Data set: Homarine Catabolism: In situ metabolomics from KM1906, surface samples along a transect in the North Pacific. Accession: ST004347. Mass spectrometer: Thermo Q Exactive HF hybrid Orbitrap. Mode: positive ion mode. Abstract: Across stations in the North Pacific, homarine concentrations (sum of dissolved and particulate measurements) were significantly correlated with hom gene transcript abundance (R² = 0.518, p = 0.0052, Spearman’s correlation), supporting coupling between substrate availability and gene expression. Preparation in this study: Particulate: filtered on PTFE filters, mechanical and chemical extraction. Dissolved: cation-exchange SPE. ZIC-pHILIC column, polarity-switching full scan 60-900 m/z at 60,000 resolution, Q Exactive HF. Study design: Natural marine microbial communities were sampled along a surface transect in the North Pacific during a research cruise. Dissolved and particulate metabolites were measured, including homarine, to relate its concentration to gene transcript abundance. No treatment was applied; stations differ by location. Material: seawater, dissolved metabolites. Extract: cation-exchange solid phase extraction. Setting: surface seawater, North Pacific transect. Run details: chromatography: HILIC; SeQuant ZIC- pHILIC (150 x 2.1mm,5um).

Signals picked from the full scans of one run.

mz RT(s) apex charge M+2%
188.966 402 2.0e4 - -
227.201 402 1.8e4 - -
215.089 403 3.7e4 - -
70.041 404 2.4e4 - -
105.070 404 2.2e4 - -
180.102 404 1.7e4 - -
96.056 405 5.4e4 - -
107.061 405 4.4e4 - -
120.056 405 3.8e4 - -
85.051 405 3.5e4 - -
106.066 405 2.3e4 - -
73.040 405 2.0e4 - -
190.964 405 2.0e4 - -
142.996 405 1.6e4 - -
150.128 405 1.5e4 - -
69.045 406 4.0e4 - -
113.046 406 2.2e4 - -
132.121 406 1.7e4 - -
432.238 406 1.7e4 - -
242.223 406 1.5e4 - -
339.088 406 1.5e4 - -
155.107 407 2.8e4 - -
106.053 407 2.5e4 - -
104.107 407 2.2e4 - -
122.060 407 2.0e4 - -
132.066 407 1.8e4 - -
214.984 407 1.7e4 - -
135.117 407 1.7e4 - -
318.300 407 1.6e4 - -
202.144 407 1.6e4 - -
202.217 407 1.5e4 - -
278.202 408 1.8e4 - -
98.061 408 1.7e4 - -
261.144 408 1.6e4 - -
164.981 408 1.6e4 - -
73.065 409 3.0e4 - -
101.079 409 1.9e4 - -
123.056 410 3.1e4 - -
84.081 410 2.8e4 - -
110.060 410 2.5e4 - -
165.139 410 2.2e4 - -
208.118 410 2.1e4 - -
285.973 410 2.0e4 - -
180.066 410 1.9e4 - -
212.165 410 1.7e4 - -
709.516 410 1.5e4 - -
121.040 410 2.6e4 - -
174.113 410 2.4e4 - -
75.094 410 2.3e4 - -
136.062 410 1.9e4 - -
117.111 410 1.8e4 - -
230.175 410 1.7e4 - -
88.096 410 1.6e4 - -
239.095 410 1.5e4 - -
111.117 410 1.5e4 - -
118.052 411 5.8e4 - -
145.986 412 1.8e4 - -
211.096 412 1.7e4 - -
117.103 413 3.4e4 - -
183.149 413 2.2e4 - -
330.264 413 2.0e4 - -
153.077 413 1.8e4 - -
140.082 413 1.7e4 - -
228.123 413 1.7e4 - -
108.045 413 1.7e4 - -
125.082 414 2.2e4 - -
180.044 414 1.7e4 - -
425.267 414 1.6e4 - -
288.113 414 1.5e4 - -
97.065 415 2.4e4 - -
227.201 415 2.0e4 - -
82.066 415 1.8e4 - -
72.045 415 1.6e4 - -
157.170 416 2.1e4 - -
191.045 416 1.9e4 - -
117.066 416 1.6e4 - -
326.056 417 4.4e4 - -
162.113 417 2.8e4 - -
71.069 417 2.1e4 - -
278.212 417 1.8e4 - -
371.327 417 1.7e4 - -
207.018 418 6.0e4 - -
216.066 418 4.5e4 - -
151.112 418 3.2e4 - -
322.910 418 2.5e4 - -
244.118 418 2.3e4 - -
226.211 418 2.0e4 - -
343.154 418 1.9e4 - -
173.128 418 1.5e4 - -
95.019 418 1.5e4 - -
172.097 419 3.9e4 - -
227.303 419 2.4e4 - -
141.091 419 2.4e4 - -
399.146 419 2.1e4 - -
148.035 419 2.1e4 - -
143.107 419 2.0e4 - -
148.039 419 1.9e4 - -
141.983 419 1.8e4 - -
116.045 419 1.8e4 - -
168.123 419 1.6e4 - -
230.175 419 1.6e4 - -
475.893 419 1.5e4 - -
77.073 420 5.2e4 - -
243.055 420 2.7e4 - -
334.310 420 1.7e4 - -
126.092 421 2.1e4 - -
168.946 421 2.0e4 - -
355.935 421 1.8e4 - -
119.055 422 5.8e4 - -
416.847 422 2.1e4 - -
401.125 423 5.3e4 - -
384.109 423 4.6e4 - -
111.081 423 2.6e4 - -
179.064 423 2.0e4 - -
80.948 423 1.9e4 - -
209.154 423 1.7e4 - -
153.128 423 1.7e4 - -
399.891 423 2.2e4 - -
188.128 423 2.1e4 - -
401.887 423 1.9e4 - -
162.985 423 1.9e4 - -
191.128 423 1.8e4 - -
71.050 423 1.6e4 - -
124.051 423 1.6e4 - -
230.065 423 1.5e4 - -
216.142 424 6.7e4 - -
144.927 424 3.8e4 - -
172.153 424 3.1e4 - -
99.025 424 2.3e4 - -
158.081 424 2.2e4 - -
157.122 424 1.6e4 - -
152.071 425 4.3e4 - -
256.080 425 3.1e4 - -
137.107 425 1.9e4 - -
152.128 425 1.8e4 - -
101.080 425 1.5e4 - -
129.139 425 1.5e4 - -
167.107 426 3.1e4 - -
181.122 426 2.9e4 - -
258.040 426 2.6e4 - -
160.097 426 2.4e4 - -
63.064 426 2.3e4 - -
123.041 426 2.3e4 - -
180.102 426 2.1e4 - -
161.096 427 6.2e4 - -
229.072 427 3.6e4 - -
382.877 427 2.6e4 - -
126.066 427 2.3e4 - -
128.071 427 2.1e4 - -
161.012 427 1.9e4 - -
166.975 427 1.8e4 - -
122.060 427 1.7e4 - -
154.086 428 3.2e4 - -
157.097 429 4.4e4 - -
159.031 429 3.5e4 - -
190.069 429 2.1e4 - -
170.118 429 1.8e4 - -
200.968 430 2.4e4 - -
536.166 430 2.1e4 - -
214.984 431 2.7e4 - -
342.107 431 2.2e4 - -
265.177 432 3.6e4 - -
90.917 432 2.9e4 - -
104.968 432 2.4e4 - -
153.091 432 2.3e4 - -
68.050 432 1.9e4 - -
136.051 433 3.4e4 - -
148.097 433 3.2e4 - -
294.076 433 3.0e4 - -
154.050 433 2.5e4 - -
128.107 433 2.4e4 - -
115.087 433 1.8e4 - -
180.381 433 4.9e4 - -
127.075 433 2.5e4 - -
204.044 433 2.4e4 - -
178.123 433 2.1e4 - -
112.076 434 6.6e4 - -
140.959 434 3.2e4 - -
248.164 434 3.0e4 - -
329.280 435 5.1e4 - -
256.166 435 4.0e4 - -
193.095 435 3.9e4 - -
111.067 435 3.1e4 - -
113.071 435 2.9e4 - -
300.885 435 2.7e4 - -
198.185 437 2.9e4 - -
84.058 437 2.6e4 - -
186.185 437 2.4e4 - -
148.039 437 2.3e4 - -
354.099 438 5.2e4 - -
227.300 438 4.7e4 - -
108.927 438 2.4e4 - -
63.064 438 2.0e4 - -
151.050 439 4.6e4 - -
145.995 439 4.3e4 - -
150.027 440 3.8e4 - -
355.368 440 3.8e4 - -
382.130 440 3.6e4 - -
77.039 440 2.7e4 - -
98.024 440 2.5e4 - -
100.937 441 6.5e4 - -
115.948 441 6.1e4 - -
181.646 441 5.2e4 - -
91.051 441 4.2e4 - -
199.127 441 4.1e4 - -
112.087 441 4.1e4 - -
148.035 441 2.9e4 - -
445.165 441 2.5e4 - -
98.091 442 5.8e4 - -
195.122 442 3.0e4 - -
103.087 443 5.9e4 - -
104.969 443 4.6e4 - -
163.001 443 4.4e4 - -
216.142 443 4.2e4 - -
430.058 443 3.5e4 - -
181.140 443 3.0e4 - -
150.965 443 3.0e4 - -
93.045 443 2.8e4 - -
420.332 443 3.5e4 - -
166.975 443 2.3e4 - -
239.065 444 5.7e4 - -
136.994 444 5.1e4 - -
206.140 444 4.2e4 - -
126.055 444 3.2e4 - -
127.087 444 2.5e4 - -
158.137 444 2.2e4 - -
313.996 445 4.7e4 - -
133.134 445 3.8e4 - -
156.991 446 3.6e4 - -
256.166 446 3.4e4 - -
175.072 447 5.1e4 - -
191.045 447 4.8e4 - -
101.108 447 4.3e4 - -
118.420 447 3.8e4 - -
212.033 447 3.7e4 - -
118.154 447 3.7e4 - -
172.152 447 2.9e4 - -
242.045 447 2.7e4 - -
84.058 447 2.7e4 - -
355.935 447 2.4e4 - -
126.104 448 5.3e4 - -
172.097 448 3.7e4 - -
122.094 448 3.6e4 - -
191.053 449 5.1e4 - -
193.002 449 4.5e4 - -
178.986 449 4.3e4 - -
227.302 449 4.1e4 - -
186.197 449 2.4e4 - -
144.077 450 6.0e4 - -
166.059 450 5.1e4 - -
120.056 450 4.3e4 - -
69.045 450 4.1e4 - -
156.150 450 4.0e4 - -
384.403 450 3.3e4 - -
73.085 450 2.4e4 - -
392.288 451 4.8e4 - -
117.754 451 3.9e4 - -
126.066 451 3.1e4 - -
67.042 451 2.9e4 - -
182.153 451 2.8e4 - -
107.061 451 2.5e4 - -
142.080 452 5.5e4 - -
91.030 452 5.5e4 - -
96.056 452 4.1e4 - -
195.088 452 4.0e4 - -
134.102 452 3.4e4 - -
118.181 452 2.5e4 - -
213.160 452 2.2e4 - -
185.165 452 2.1e4 - -
155.054 453 6.8e4 - -
112.087 453 3.6e4 - -
234.185 453 3.5e4 - -
84.045 453 2.5e4 - -
66.035 453 2.1e4 - -
352.909 453 2.0e4 - -
209.043 454 3.8e4 - -
123.056 454 3.0e4 - -
62.073 454 2.9e4 - -
165.139 454 1.7e4 - -
335.978 455 4.6e4 - -
285.200 455 3.5e4 - -
332.186 455 2.5e4 - -
170.154 455 2.4e4 - -
360.181 455 2.2e4 - -
157.097 456 3.4e4 - -
84.057 456 2.7e4 - -
314.147 456 2.5e4 - -
116.127 456 2.3e4 - -
213.094 456 2.3e4 - -
244.264 456 2.2e4 - -
139.075 456 2.2e4 - -
179.064 456 2.0e4 - -
71.050 456 1.7e4 - -
174.055 457 4.5e4 - -
73.085 457 2.9e4 - -
174.113 457 2.6e4 - -
114.066 457 2.2e4 - -
225.135 457 2.0e4 - -
95.019 457 1.9e4 - -
133.072 458 3.8e4 - -
191.139 458 3.4e4 - -
98.985 458 3.2e4 - -
198.185 458 3.2e4 - -
148.039 458 2.1e4 - -
186.185 458 2.1e4 - -
416.847 459 3.7e4 - -
100.051 459 2.7e4 - -
115.076 459 2.3e4 - -
145.097 459 2.2e4 - -
166.108 459 1.9e4 - -
80.948 460 2.3e4 - -
157.170 460 2.1e4 - -
101.079 460 2.1e4 - -
371.327 460 1.7e4 - -
151.097 461 2.8e4 - -
106.053 461 2.5e4 - -
109.076 461 2.4e4 - -
366.373 461 2.3e4 - -
109.065 461 2.1e4 - -
180.102 461 2.1e4 - -
158.137 461 2.1e4 - -
182.153 461 2.0e4 - -
88.096 461 1.8e4 - -
113.046 461 1.5e4 - -
111.044 462 5.3e4 - -
186.149 462 1.9e4 - -
158.118 463 3.3e4 - -
295.058 463 2.1e4 - -
114.128 463 1.9e4 - -
144.081 463 1.7e4 - -
402.885 463 1.6e4 - -
230.065 463 1.5e4 - -
138.137 464 5.3e4 - -
162.984 464 2.6e4 - -
113.060 464 2.2e4 - -
137.046 464 2.1e4 - -
279.903 464 2.0e4 - -
68.050 464 1.5e4 - -
125.082 465 2.0e4 - -
98.090 465 1.9e4 - -
126.075 465 1.8e4 - -
102.067 465 1.7e4 - -
154.086 465 1.7e4 - -
196.081 465 1.6e4 - -
169.097 465 1.5e4 - -
136.112 467 1.6e4 - -
152.128 467 1.5e4 - -
115.046 467 1.5e4 - -
378.862 468 2.4e4 - -
252.080 468 2.2e4 - -
202.144 468 1.7e4 - -
140.107 469 2.6e4 - -
360.181 469 2.4e4 - -
208.170 469 1.9e4 - -
242.223 470 2.2e4 - -
209.013 470 2.1e4 - -
229.199 470 1.5e4 - -
71.050 470 1.5e4 - -
227.212 470 1.5e4 - -
97.017 471 4.3e4 - -
217.061 471 2.1e4 - -
198.128 471 2.1e4 - -
96.033 471 2.1e4 - -
160.023 471 2.0e4 - -
141.091 471 1.9e4 - -
243.055 471 1.7e4 - -
129.102 471 1.5e4 - -
476.891 471 1.5e4 - -
152.071 471 1.5e4 - -
205.964 472 1.5e4 - -
93.138 473 5.2e4 - -
141.034 473 3.1e4 - -
109.040 473 2.9e4 - -
230.098 473 2.4e4 - -
188.027 473 2.0e4 - -
141.983 473 1.6e4 - -
155.154 473 1.5e4 - -
93.045 474 3.3e4 - -
130.065 474 1.8e4 - -
318.028 474 1.6e4 - -
105.070 474 1.5e4 - -
161.092 475 1.8e4 - -
230.175 475 1.6e4 - -
144.102 475 1.6e4 - -
216.066 475 4.5e4 - -
338.870 475 2.6e4 - -
200.071 476 3.5e4 - -
144.928 476 3.3e4 - -
289.249 476 2.0e4 - -
145.986 476 1.8e4 - -
115.076 476 1.7e4 - -
213.094 476 1.7e4 - -
316.285 476 1.5e4 - -
249.185 476 1.5e4 - -
107.967 477 3.1e4 - -
240.918 477 3.1e4 - -
402.885 477 1.7e4 - -
475.894 477 1.6e4 - -
192.092 478 1.7e4 - -
225.135 478 1.6e4 - -
